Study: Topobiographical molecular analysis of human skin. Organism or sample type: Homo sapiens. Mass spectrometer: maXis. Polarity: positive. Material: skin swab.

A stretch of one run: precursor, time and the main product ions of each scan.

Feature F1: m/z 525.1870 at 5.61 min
157.0798:100 337.1091:79 523.2256:74 523.3203:74 197.0124:72 523.2835:72 219.1791:70 227.1700:70 365.1312:67 480.9813:65 294.1764:63 125.0552:61 149.1054:58 411.2637:58 509.2423:58 105.0334:56 212.0676:56 239.1803:56 317.1383:56 402.0745:56 413.2376:56 122.0740:53

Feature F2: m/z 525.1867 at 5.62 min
323.2180:100 319.2378:74 153.1282:59 166.0962:59 192.1225:59 305.0949:57 507.3687:57 365.1299:54 151.1150:52 173.1283:52 354.0593:52 125.0952:50 311.1900:50 509.3656:50 174.9643:48 191.1345:48 303.1792:48 337.1074:48 337.2023:48 473.3595:48 493.3646:46 207.0999:43

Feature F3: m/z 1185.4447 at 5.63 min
1065.4550:100 1005.4254:92 219.1126:67 269.1289:67 825.3719:65 1125.4601:65 946.4119:62 765.3490:58 1183.5436:56 257.1549:54 305.2007:54 503.2748:54 1181.5220:54 193.1063:52 871.0568:52 1067.4495:52 377.2779:50 443.2530:50 565.3730:50 683.3353:50 945.4114:50 237.0756:48

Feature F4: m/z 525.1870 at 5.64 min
522.3415:100 277.1824:82 451.3492:82 143.1075:79 307.1524:79 177.0507:76 184.0663:76 403.2594:76 111.0778:74 182.1100:74 223.1319:74 372.7042:74 522.2773:74 155.0819:71 385.2099:71 167.0328:68 293.1245:68 358.2202:68 365.1342:68 369.2234:68 391.0918:68 97.0962:65

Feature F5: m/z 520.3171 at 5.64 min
104.1047:100 184.0701:88 163.0725:85 221.1132:47 125.0006:42 149.0205:34 503.3341:33 369.1300:32 98.9813:29 502.3294:26 195.0853:23 184.1466:22 105.0233:22 135.1191:22 293.2164:22 109.0962:21 164.0808:21 245.0673:21 289.6967:20 305.2147:20 505.7980:20 518.2911:20

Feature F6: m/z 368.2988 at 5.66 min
366.1380:100 307.2601:36 106.0847:28 365.1362:24 308.2662:13 285.2747:9 244.1048:8 277.2187:8 308.3765:7 99.0460:7 127.1134:6 146.1078:6 121.0984:6 269.1386:6 232.1757:6 289.1385:6 291.0653:6 179.1387:6 307.2986:6 91.0554:6 187.0365:6 237.1001:6

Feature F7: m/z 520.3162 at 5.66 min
163.0751:100 184.0735:90 124.9988:60 104.1067:45 502.3241:33 365.1235:32 105.0314:31 117.0896:31 221.1136:27 265.0964:25 503.2256:23 503.3076:23 172.9452:22 279.2317:21 282.1762:21 127.1112:21 272.8106:20 337.2737:20 407.1693:20 193.1533:19 349.1086:19 351.3596:19

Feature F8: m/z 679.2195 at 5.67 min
365.1334:100 337.1026:50 366.1367:15 338.1089:10 351.1143:10 677.4382:7 339.1155:5 233.0854:4 611.2283:4 413.1082:4 119.0831:4 508.2153:4 164.0756:4 169.0171:4 369.2385:4 185.0920:4 185.1272:4 148.1214:3 307.1558:3 676.3887:3 184.0764:3 307.1871:3

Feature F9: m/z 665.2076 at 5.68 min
351.1180:100 337.1022:52 365.1358:32 352.1230:18 663.3373:14 338.1061:12 366.1411:12 351.0800:9 403.2471:9 395.2368:9 95.0442:9 95.0907:9 231.2133:9 265.1902:9 353.1286:9 374.2676:9 316.1157:8 353.0385:8 375.1797:8 609.3175:8 184.1222:8 251.0478:8

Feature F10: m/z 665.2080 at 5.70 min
351.1171:100 337.1028:72 352.1217:25 365.1376:17 338.1078:12 125.0951:8 663.3651:7 339.2239:6 253.0647:6 199.0538:5 368.2075:5 131.0890:5 353.0749:5 406.2589:5 442.1543:5 488.0660:5 643.3780:5 149.0931:5 119.0830:4 263.1544:4 274.1880:4 316.1789:4

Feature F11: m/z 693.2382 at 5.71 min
365.1364:100 351.1166:51 366.1324:24 352.1241:15 381.1056:7 316.1916:7 349.1418:6 132.1085:5 329.2108:5 393.2884:5 121.0961:5 267.2077:5 335.1388:5 119.0808:5 163.0711:5 320.2171:5 365.2138:5 553.0547:5 125.0906:5 148.1188:5 153.0887:5 294.2144:5

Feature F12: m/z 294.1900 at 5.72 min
220.1425:100 275.1973:77 149.1296:63 109.1003:60 165.0882:58 278.1894:56 91.0497:54 153.0322:50 223.1713:50 279.2327:50 99.0391:48 170.1252:48 231.1741:48 119.0462:46 174.8932:46 195.1352:46 162.1332:44 253.1376:44 121.1005:42 257.2218:42 112.0353:40 191.1812:40

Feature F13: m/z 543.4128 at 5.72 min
272.2207:100 273.2241:10 177.0885:9 274.2260:5 105.0328:5 201.1078:4 337.1078:4 377.1960:4 183.1712:3

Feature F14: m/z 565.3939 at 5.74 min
294.2031:100 295.2088:20 251.1236:13 563.3504:13 563.3076:12 272.2205:12 384.3054:10 304.2013:9 154.0842:8 429.2118:8 296.2108:8 249.1490:7 399.2094:7 249.1803:7 329.1823:7 107.0830:7 221.1526:7 322.1181:7 337.1023:7 459.7298:7 501.3634:7 563.7953:7

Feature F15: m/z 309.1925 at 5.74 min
193.1207:100 194.1238:33 123.0429:11 293.2084:9 163.1069:8 183.1740:5 171.1043:5 275.2043:5 212.1487:5 292.2056:4 291.1967:4 93.0679:4 135.0798:4 181.1293:4 247.2115:4 250.1512:4 283.0688:4 125.0952:4 131.0869:4 219.1261:4 264.1909:4 163.0662:4

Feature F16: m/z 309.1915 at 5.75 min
193.1209:100 194.1259:29 123.0428:18 293.2052:12 263.1996:10 99.0808:9 141.8307:7 110.9793:6 151.1075:6 165.1250:6 189.7844:6 191.1756:6 229.2133:6 137.0556:6 203.1418:6 291.2005:6 292.1909:6 105.0680:6 195.1240:6 211.1420:6 265.2193:6 157.1021:5

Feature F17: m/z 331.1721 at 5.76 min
149.0584:100 105.0323:27 150.0627:9 276.2065:7 313.2792:5 246.1233:5 275.2030:4 109.0970:4 207.1340:4 241.0840:4 173.0026:4 297.1786:4 106.0340:4 137.1254:4 173.1115:4 209.1102:4 277.1977:4 313.1956:4 181.1238:3 272.2151:3 305.1380:3 119.0852:3

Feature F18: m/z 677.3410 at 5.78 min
365.1335:100 337.1021:60 163.0739:18 338.1088:10 366.1340:10 105.0338:9 149.0556:9 344.1585:7 339.1104:7 208.1252:6 674.4713:5 435.2502:5 639.4153:5 515.3127:5 518.7343:4 121.0961:4 123.1172:4 149.0980:4 164.0746:4 227.0542:4 264.0517:4 361.2025:4

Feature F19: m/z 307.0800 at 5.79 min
291.1958:100 163.0754:32 263.1984:22 165.0906:20 153.0902:19 245.1872:15 273.1826:13 135.0794:11 125.0911:10 123.0424:10 109.0266:9 274.1797:8 151.1073:7 171.0994:7 177.1279:6 235.2059:6 265.1727:6 133.0633:6 173.1309:6 249.1584:6 93.0775:5 119.0853:5

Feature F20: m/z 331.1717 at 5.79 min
149.0587:100 105.0319:33 150.0604:11 297.1172:7 102.9695:6 297.2405:6 284.2910:6 329.0845:6 106.0333:6 295.2353:6 313.2663:6 107.0824:6 282.1196:6 96.0918:5 109.1024:5 126.0063:5 137.0999:5 153.1676:5 326.9029:5 163.0736:5 113.1345:5 199.1606:5

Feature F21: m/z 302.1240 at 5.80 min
163.0732:100 105.0319:22 164.0763:15 177.0904:7 113.0587:6 106.0352:5 147.1238:4 145.0141:4 230.1355:3 241.1059:3 195.1686:3 233.0673:3 237.2441:3 273.2115:3 165.1573:3

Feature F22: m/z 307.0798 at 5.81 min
163.0727:100 291.1948:51 105.0318:17 153.0907:12 263.1922:12 125.0930:12 289.1746:11 292.1997:11 104.0516:8 193.1214:8 223.1270:8 166.0886:8 219.1290:8 223.0667:8 249.9090:8 240.0112:8 249.0674:8 254.1287:8 251.1568:7 261.1845:7 151.9545:7 161.1298:7

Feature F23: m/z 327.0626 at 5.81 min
152.0610:100 153.0638:50 163.0723:30 291.1943:29 285.2744:28 168.0577:26 171.0783:25 141.0623:24 154.0916:22 266.2339:22 275.1989:22 200.0623:21 227.0844:21 129.0666:20 269.0735:20 197.1121:19 297.2954:19 309.0599:19 118.0915:18 215.0264:18 325.2004:18 175.0143:18

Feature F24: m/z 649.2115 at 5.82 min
337.1023:100 365.1317:33 338.1035:24 366.1389:23 149.0589:17 151.0735:10 105.0321:8 135.0868:8 243.1725:7 339.1026:7 647.4294:7 315.1166:7 170.0838:7 141.1119:6 163.1069:6 316.1420:6 175.1090:6 371.2279:6 436.7036:6 385.2047:6 425.3077:6 461.3510:6

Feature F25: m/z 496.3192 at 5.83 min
184.0705:100 104.1051:55 124.9983:50 98.9844:36 166.0597:31 163.0728:25 149.0543:24 478.3244:24 493.2982:20 185.0758:17 207.0969:16 250.1571:16 135.0566:16 111.0463:15 261.1107:15 441.3062:15 163.0153:14 225.1261:14 233.0823:14 319.1949:14 433.3361:14 117.0696:14

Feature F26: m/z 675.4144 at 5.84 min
365.1332:100 337.1024:89 163.0739:20 149.0564:19 105.0329:17 343.1526:16 366.1364:15 338.1064:12 657.4301:12 473.3246:12 435.3155:10 640.4420:10 467.7397:9 344.1541:8 287.1607:8 658.4393:8 469.7025:8 456.7035:7 333.1704:7 621.3807:7 129.0710:7 147.1092:7

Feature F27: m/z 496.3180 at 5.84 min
184.0719:100 124.9979:41 104.1055:37 478.3308:27 337.1060:19 166.0594:14 479.3314:12 493.3191:9 450.2979:8 184.0360:8 338.1030:8 105.1085:7 151.0685:7 298.1220:7 165.1240:7 180.0712:7 221.1466:7 95.0810:7 98.9797:7 103.9624:7 104.8745:7 260.1637:7

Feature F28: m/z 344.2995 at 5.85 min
163.0735:100 105.0320:46 284.2643:15 164.0767:10 106.0358:9 283.2623:7 327.0753:6 279.1951:5 115.0520:5 129.0643:5 137.0510:5 175.0721:5 275.1966:5 326.3027:5 98.9741:4 342.1551:4 131.0459:4 177.0903:4 325.0147:4 305.1139:4 121.0634:4 164.1138:4

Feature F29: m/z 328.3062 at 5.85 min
310.3069:100 311.3122:27 149.0579:15 292.3011:11 281.2999:9 280.3004:9 239.2370:7 309.0822:6 317.2020:6 105.0318:6 138.1004:6 183.1362:6 312.3204:6 203.1108:5 263.1965:5 266.2825:5 296.2575:5 272.1674:5 285.2697:5 107.0829:5 111.1134:5 123.1217:5

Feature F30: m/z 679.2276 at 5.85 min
365.1343:100 337.1035:31 366.1372:22 338.1057:9 119.0845:4 243.0763:3 117.0653:3 278.1629:3 393.0364:3 109.1003:3 423.3172:3

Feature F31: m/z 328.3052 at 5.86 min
310.3070:100 311.3117:32 149.0587:24 285.2762:18 105.0333:16 280.2966:12 286.2791:12 304.3053:10 203.1732:10 135.1138:9 195.1742:8 275.2032:8 117.0890:8 225.1083:7 187.1127:7 229.0058:7 234.1613:7 293.2775:7 95.0927:7 99.0770:7 280.0929:7 281.3015:7

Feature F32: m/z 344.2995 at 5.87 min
163.0737:100 105.0321:47 164.0763:9 106.0372:7 283.2612:7 327.0751:5 296.1721:5 135.0441:4 305.1244:4 149.0666:4 341.3477:4 223.1528:4 342.2593:4 120.9584:4 125.0574:4 157.1197:4 308.2789:4 137.0930:4 231.0687:4 284.2675:4 328.0758:4 88.0714:3

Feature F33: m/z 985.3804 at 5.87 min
129.0688:100 131.0815:92 625.2921:92 198.1350:90 363.2374:82 171.1157:80 250.1667:75 105.0691:72 544.2956:72 447.7408:70 535.0538:70 626.3049:70 132.0926:67 133.0999:67 208.1140:67 677.1027:67 745.3515:65 165.1675:62 727.8925:62 121.1004:60 193.1021:60 207.1085:60

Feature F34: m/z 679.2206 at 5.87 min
365.1331:100 337.1014:61 366.1377:22 338.1071:13 189.0841:5 367.1340:5 163.0725:5 91.0535:4 273.2180:4 469.7115:4 110.1036:3 337.1982:3 353.2405:3 467.2242:3 495.2787:3 659.4405:3 228.1342:3 277.2122:3 325.2012:3 542.3539:3 605.2173:3 128.9604:3

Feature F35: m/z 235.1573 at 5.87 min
233.0772:100 216.0760:52 126.0644:44 187.0801:38 203.0910:38 158.9693:35 165.0806:35 122.1047:33 163.1424:33 179.1015:33 132.9784:32 215.0165:32 98.9741:30 180.1062:22

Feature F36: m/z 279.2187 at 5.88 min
123.1159:100 109.1003:92 277.2176:84 95.0837:82 137.1315:73 209.1543:66 195.1376:65 151.1450:59 173.1326:58 159.1138:55 147.1172:44 223.1646:43 163.1053:42 181.1207:42 177.1646:41 121.0993:40 121.0625:39 183.1347:36 210.1521:36 96.0860:33 135.1138:33 163.1473:33

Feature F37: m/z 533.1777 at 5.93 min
362.1267:100 503.1369:18 105.0316:13 163.0731:10 363.1293:9 504.1400:7 364.1237:4

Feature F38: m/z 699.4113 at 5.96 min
163.0735:100 105.0314:29 343.1545:23 696.4270:12 164.0734:11 105.0457:11 155.0978:10 490.2344:10 176.1498:10 293.2267:10 343.2790:9 140.1077:9 664.3747:9 119.0810:9 233.1281:9 356.9534:9 436.3132:9 456.2920:9 649.4091:9 115.0542:8 229.1353:8 511.2769:8

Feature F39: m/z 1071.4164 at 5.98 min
217.0972:100 771.3530:83 684.0840:79 711.3353:79 167.0842:72 389.2436:72 1067.5233:70 1068.4850:70 193.0994:64 243.1167:64 892.3938:62 269.1453:57 232.1425:55 665.2357:55 321.0485:53 337.1105:53 163.0561:51 231.1077:51 146.1007:49 199.1550:49 263.0740:49 287.0060:49

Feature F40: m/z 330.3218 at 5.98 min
149.0580:100 312.3247:34 105.0306:21 313.3248:7 150.0610:7 328.3171:5 136.9696:5 95.0830:4 97.0629:4 314.3299:4 194.9992:4 203.9959:4 232.2364:4 247.2352:4 283.2862:4 310.3559:4 284.1402:4 328.3518:4 215.8949:4 313.1733:4 111.9996:4 205.1846:4

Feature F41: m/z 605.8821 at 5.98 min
365.1331:100 337.1026:36 603.3775:28 261.1081:27 267.1540:26 323.2216:19 366.1386:16 262.1076:15 338.1059:14 173.0813:11 293.2065:11 333.1694:11 144.0700:10 149.1006:10 233.1098:10 277.2056:10 295.1932:10 317.1348:10 549.2374:10 121.0962:10 203.1250:10 227.1263:10

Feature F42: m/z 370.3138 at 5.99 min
309.2786:100 279.2291:60 253.2200:39 280.2360:38 351.2033:35 88.0752:34 131.0846:26 149.0909:25 179.1388:25 181.0946:24 241.1491:24 297.1754:24 297.2748:24 355.2650:24 107.0850:23 111.0821:23 183.1336:23 184.1359:23 305.1870:23 368.2838:23 185.0489:22 191.1730:22

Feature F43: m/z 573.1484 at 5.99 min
337.1026:100 149.0568:99 365.1339:62 150.0614:24 261.1098:22 554.3500:21 107.0377:21 366.1375:21 194.0851:20 195.0853:19 343.1028:19 111.0863:18 526.9176:18 571.3507:18 197.0089:17 188.0958:17 517.3282:17 518.7802:16 91.0555:16 221.1349:16 311.1340:16 441.3066:16

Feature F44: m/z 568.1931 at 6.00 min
149.0581:100 341.0984:61 193.0848:50 105.0323:27 342.1031:15 150.0617:13 194.0868:8 551.1945:5 106.0349:4 343.1066:4 566.3464:3

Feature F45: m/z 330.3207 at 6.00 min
149.0583:100 105.0310:33 312.3250:26 253.2109:20 150.0608:17 313.3252:7 269.2426:6 106.0322:6 139.1116:6 127.1113:6 277.1750:6 291.1914:6 313.1924:6 314.3445:6 91.0517:5 149.0957:5 275.2033:5 285.1700:5 116.0587:5 233.2404:5 289.1961:5 291.1367:5

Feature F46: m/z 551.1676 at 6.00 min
149.0581:100 193.0847:55 105.0327:27 150.0608:16 341.1015:11 385.1251:6 342.1043:5 163.0746:5 151.0619:4 386.1298:3

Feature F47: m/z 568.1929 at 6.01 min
149.0583:100 193.0839:58 341.0996:51 105.0323:27 342.1036:12 150.0607:10 194.0875:8 385.1225:4 386.1332:3 343.1036:3

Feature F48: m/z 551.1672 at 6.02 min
149.0582:100 193.0840:33 105.0322:26 150.0626:25 194.0858:14 342.1027:9 341.1012:7 163.0731:7 343.1080:6 385.1262:6 549.3804:6 548.3523:5 286.9825:4 381.2272:4 107.0809:4 183.0960:4 267.1561:4 312.2185:4 448.3132:4 151.0735:3 476.7439:3 512.3743:3

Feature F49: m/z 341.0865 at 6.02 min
163.0732:100 105.0331:29 149.0626:12 164.0792:8 339.1145:7 130.9936:6 339.2206:6 109.1003:5 227.1383:5 118.0678:5 261.2263:5 265.2520:4 297.2886:4 298.2701:4 212.0503:4 264.8959:4 303.2347:4

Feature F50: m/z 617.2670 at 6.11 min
105.0324:100 438.3556:93 177.0906:82 378.1956:70 318.1374:63 402.2200:52 178.0914:47 317.1286:42 273.1638:38 435.2340:36 581.3138:36 473.2728:34 227.1373:33 457.3733:32 199.1240:29 403.2142:28 343.1572:27 448.7233:27 580.3174:27 345.1214:26 293.2095:24 401.2215:24

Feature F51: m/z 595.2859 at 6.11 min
177.0895:100 377.1936:61 273.1683:58 401.2158:42 105.0321:19 473.2715:18 201.1125:16 577.2979:15 123.0424:15 402.2170:15 178.0906:13 378.2006:10 505.2392:7 578.2997:7 274.1718:7 111.0416:7 403.2188:5 101.0588:5 379.2071:5 395.1967:5 474.2717:5 343.1499:4

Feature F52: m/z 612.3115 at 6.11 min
177.0889:100 401.2149:54 273.1679:49 377.1929:46 105.0317:32 577.2979:31 595.3068:27 473.2693:18 101.0585:16 378.1984:16 201.1097:14 578.3048:13 402.2190:12 123.0418:11 111.0421:10 403.2227:10 178.0931:8 474.2770:8 163.0784:8 505.2503:8 506.2557:7 274.1704:6

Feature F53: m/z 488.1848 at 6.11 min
317.1322:100 163.0744:24 457.1687:18 338.0456:15 226.0836:12 105.0324:11 164.0807:9 427.1008:9 319.0956:8 190.8652:8 106.0444:7 310.1421:7 319.1346:7 160.9834:7 239.9719:7 239.1956:7 255.2105:7 335.0407:7 123.0401:7 165.1291:7 281.0985:7 313.1590:7

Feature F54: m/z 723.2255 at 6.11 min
381.1093:100 382.1120:26 383.1082:11

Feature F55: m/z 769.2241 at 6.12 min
427.1031:100 445.1146:49 428.1094:36 446.1191:24 163.0723:23 105.0329:14 111.0422:12 519.7766:10 116.0565:10 147.0683:10 182.0053:10 432.0642:9 521.2780:9 288.0644:9 182.9963:9 287.0444:9 588.2435:9 151.0709:8 155.1076:8 173.0968:8 223.0428:8 268.1805:8

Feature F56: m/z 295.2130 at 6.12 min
277.2135:100 151.1107:47 278.2161:31 149.1326:18 177.1227:16 231.2065:15 249.2186:15 161.1298:14 137.0945:11 133.0973:11 179.1421:11 207.1341:10 147.1157:10 160.9901:9 111.0789:9 163.1462:9 189.1250:9 217.1984:9 135.1150:8 171.1128:7 215.0214:7 153.0936:7

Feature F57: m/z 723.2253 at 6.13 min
381.1093:100 382.1119:34 383.1101:10

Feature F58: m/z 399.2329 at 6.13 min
163.0733:100 105.0336:26 299.1596:16 199.0694:9 225.0873:5 143.0107:5 300.1634:5 397.2928:4 272.1673:4 123.0401:3 200.0800:3 219.2143:3 253.2135:3 157.0648:3

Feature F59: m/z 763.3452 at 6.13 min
421.2334:100 436.0863:26 422.2346:25 435.0844:23 105.0328:19 437.0827:18 163.0744:15 365.1360:15 417.0666:14 399.2580:13 160.9859:12 759.2296:12 439.0770:11 381.0990:11 423.0865:9 321.1338:9 419.0643:9 149.1272:8 227.1232:8 260.0899:8 343.1511:8 438.0773:8

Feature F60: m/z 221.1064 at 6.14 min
105.0320:100 163.0741:47 197.0115:36 160.9895:21 215.0186:20 178.9997:20 209.0627:18 106.0337:18 216.0284:17 106.0526:11 164.0744:11 161.9889:10 110.9751:10 212.9865:9 128.9626:9 200.0593:9 202.1841:9 205.1274:9 132.9705:8 194.0231:8 117.0019:8 123.1151:8

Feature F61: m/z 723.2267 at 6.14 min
381.1087:100 382.1091:26 383.1102:10 399.1256:3

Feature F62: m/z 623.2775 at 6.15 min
107.0849:100 365.1292:84 163.0737:56 423.2107:54 282.0860:52 145.1050:50 229.0749:50 283.1589:50 453.7215:50 311.1302:48 370.1291:48 443.2379:48 207.0998:46 233.2007:46 339.6526:46 419.2446:46 515.2040:46 201.1096:44 290.2653:42 362.1196:42 449.7368:42 602.0321:42

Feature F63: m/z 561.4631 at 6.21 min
261.1055:100 365.1320:64 559.3465:62 545.4745:55 526.3428:51 105.0687:49 205.1647:47 251.1205:47 263.0805:47 264.1199:47 222.1413:45 263.2257:45 265.0383:45 383.2173:45 123.1152:43 165.0551:43 347.2984:43 366.1432:43 543.4630:43 163.1069:42 263.1966:42 282.1130:42
